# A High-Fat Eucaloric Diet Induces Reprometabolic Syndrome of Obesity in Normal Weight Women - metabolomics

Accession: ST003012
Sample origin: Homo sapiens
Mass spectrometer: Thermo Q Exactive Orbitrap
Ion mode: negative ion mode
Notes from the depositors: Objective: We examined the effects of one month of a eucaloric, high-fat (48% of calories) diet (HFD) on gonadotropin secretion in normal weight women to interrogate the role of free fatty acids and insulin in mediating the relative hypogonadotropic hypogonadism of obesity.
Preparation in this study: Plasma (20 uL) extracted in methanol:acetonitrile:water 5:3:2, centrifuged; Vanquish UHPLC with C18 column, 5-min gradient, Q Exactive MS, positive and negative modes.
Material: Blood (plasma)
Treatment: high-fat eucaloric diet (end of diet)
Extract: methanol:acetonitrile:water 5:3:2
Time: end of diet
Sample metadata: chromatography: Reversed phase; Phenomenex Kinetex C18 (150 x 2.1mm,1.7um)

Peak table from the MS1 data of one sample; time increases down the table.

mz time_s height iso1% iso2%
268.192 122 4.2e4 - -
819.596 122 3.8e4 - -
215.165 122 2.6e5 19 -
116.924 122 9.7e4 - -
213.089 122 5.0e4 - -
206.898 122 4.3e4 - -
122.023 122 4.0e4 - -
136.990 122 3.9e4 - -
209.118 122 1.9e5 - -
115.919 122 1.5e5 - -
160.934 122 5.4e4 - -
257.133 122 5.3e4 - -
319.195 122 5.2e4 - -
297.280 122 5.1e4 - -
503.109 123 2.8e5 - -
144.922 123 2.6e5 - -
297.047 123 2.3e5 - -
445.138 123 2.2e5 23 -
153.091 123 1.4e5 - -
311.118 123 1.3e5 - -
211.127 123 1.2e5 - -
626.347 123 8.5e4 - -
315.058 123 7.5e4 - -
521.119 123 7.4e4 - -
157.900 123 6.6e4 - -
375.258 123 5.9e4 - -
101.932 123 5.6e4 - -
125.096 123 5.0e4 - -
389.237 123 4.4e4 - -
215.051 123 1.9e5 - -
151.039 123 3.5e4 - -
213.149 123 2.1e5 - -
248.961 124 9.4e4 - -
291.160 124 6.4e4 - -
580.363 124 3.8e5 - -
566.347 124 3.6e5 33 -
431.177 124 2.3e5 25 -
285.066 124 1.9e5 - -
225.025 124 1.6e5 - -
504.110 124 1.2e5 - -
299.187 124 1.1e5 - -
448.168 124 1.1e5 - -
612.331 124 9.3e4 - -
422.257 124 8.0e4 - -
445.192 124 7.9e4 - -
91.021 124 7.7e4 - -
505.106 124 6.2e4 - -
552.332 124 6.2e4 - -
861.550 124 6.0e4 - -
237.150 124 4.9e4 - -
452.279 124 4.5e4 - -
311.014 124 4.2e4 - -
301.096 124 4.1e4 - -
435.242 124 3.9e4 - -
281.176 124 3.6e4 - -
802.561 125 2.3e5 - -
224.027 125 2.2e5 - -
286.203 125 1.4e5 - -
501.111 125 1.3e5 31 -
367.198 125 7.5e4 - -
226.181 125 7.3e4 - -
538.315 125 6.0e4 - -
262.976 125 5.5e4 - -
272.187 125 4.9e4 - -
422.151 125 4.3e4 - -
155.107 125 8.4e4 - -
135.044 125 3.3e4 - -
271.192 125 1.4e5 - -
436.283 125 7.3e4 - -
359.119 125 6.4e4 - -
379.198 125 4.8e4 - -
233.155 125 4.6e4 - -
164.950 126 7.1e4 - -
319.177 126 6.1e4 - -
197.191 126 4.8e4 - -
391.234 126 4.1e4 - -
223.134 126 7.0e4 - -
371.139 126 2.5e5 21 -
359.263 126 2.1e5 31 -
167.107 126 1.6e5 - -
277.145 126 1.6e5 - -
581.367 126 1.2e5 - -
859.533 126 6.8e4 - -
282.208 127 3.3e5 16 -
417.268 127 3.0e5 - -
283.192 127 2.3e5 20 -
421.263 127 1.5e5 - -
365.183 127 1.2e5 - -
353.184 127 7.9e4 - -
497.168 127 6.9e4 - -
359.245 127 5.7e4 - -
141.066 127 5.6e4 - -
295.228 127 4.0e4 - -
219.102 127 9.6e4 - -
207.139 127 7.1e4 - -
357.229 127 5.5e4 - -
193.123 127 2.1e5 - -
395.240 127 4.1e4 - -
407.283 128 1.3e5 - -
191.107 128 1.1e5 - -
793.582 128 1.1e5 - -
481.266 128 9.1e4 - -
339.236 128 8.9e4 - -
506.137 128 7.7e4 - -
239.165 128 7.7e4 - -
371.226 128 6.2e4 - -
347.226 128 6.1e4 - -
129.029 128 4.8e4 - -
371.066 128 9.2e4 - -
864.575 128 5.8e4 - -
190.062 128 4.7e4 - -
211.134 129 2.8e5 - -
309.208 129 1.8e5 - -
817.581 129 1.3e5 - -
469.193 129 7.3e4 - -
842.592 129 7.0e4 - -
480.310 129 6.8e4 - -
384.177 129 3.5e5 - -
229.181 129 3.3e5 - -
433.152 129 1.8e5 - -
421.149 129 1.8e5 - -
357.247 129 1.4e5 - -
425.131 129 1.2e5 - -
420.153 129 1.0e5 - -
467.252 129 1.0e5 - -
368.163 129 9.6e4 - -
435.279 129 9.1e4 - -
418.271 129 8.4e4 - -
789.527 129 7.5e4 - -
285.186 129 7.2e4 - -
405.250 129 7.0e4 - -
116.931 129 6.8e4 - -
158.975 129 6.1e4 - -
297.207 129 6.0e4 - -
329.234 129 5.7e4 - -
213.186 129 7.5e4 - -
79.029 129 5.7e4 - -
126.030 130 5.3e4 - -
285.207 130 2.7e5 - -
468.191 130 2.7e5 - -
385.171 130 1.4e5 - -
225.110 130 1.3e5 - -
463.329 130 1.1e5 - -
487.419 130 1.0e5 - -
414.169 130 4.7e4 - -
816.578 130 2.2e5 - -
371.244 130 1.3e5 - -
818.592 130 1.1e5 68 -
340.204 130 7.5e4 - -
225.149 131 1.2e5 - -
428.874 131 8.9e4 - -
327.218 131 7.3e4 - -
91.021 131 2.0e5 - -
788.525 131 1.6e5 - -
87.839 131 9.1e4 - -
587.239 131 5.8e4 - -
505.160 131 1.1e5 - -
297.047 132 2.2e5 - -
359.084 132 1.6e5 - -
253.181 132 1.5e5 - -
491.144 132 1.1e5 - -
257.212 132 1.0e5 - -
740.521 132 8.1e4 - -
448.167 132 7.1e4 - -
389.257 132 6.9e4 - -
793.548 132 6.3e4 - -
195.138 132 3.8e5 - -
413.166 132 2.4e5 - -
449.295 132 1.8e5 - -
411.385 132 1.1e5 - -
85.028 132 6.1e4 - -
792.578 133 2.3e5 - -
255.197 133 1.8e5 - -
776.561 133 1.5e5 46 -
421.300 133 1.2e5 - -
531.249 133 1.2e5 - -
406.308 133 9.3e4 - -
717.528 133 8.3e4 - -
653.359 133 8.2e4 - -
129.975 133 7.0e4 - -
257.176 133 3.5e5 - -
241.181 133 2.5e5 - -
116.931 133 6.4e4 - -
381.196 133 4.7e4 - -
702.598 133 4.2e4 - -
405.305 134 3.0e5 - -
367.214 134 2.9e5 - -
315.254 134 1.1e5 - -
343.268 134 1.0e5 - -
453.322 134 8.7e4 - -
507.369 134 5.6e4 - -
299.223 134 9.6e4 - -
437.292 134 7.3e4 - -
240.089 134 6.9e4 - -
477.344 134 1.5e5 - -
239.126 134 1.4e5 - -
501.435 134 1.2e5 - -
72.992 134 7.1e4 - -
237.150 135 1.4e5 - -
611.406 135 1.3e5 - -
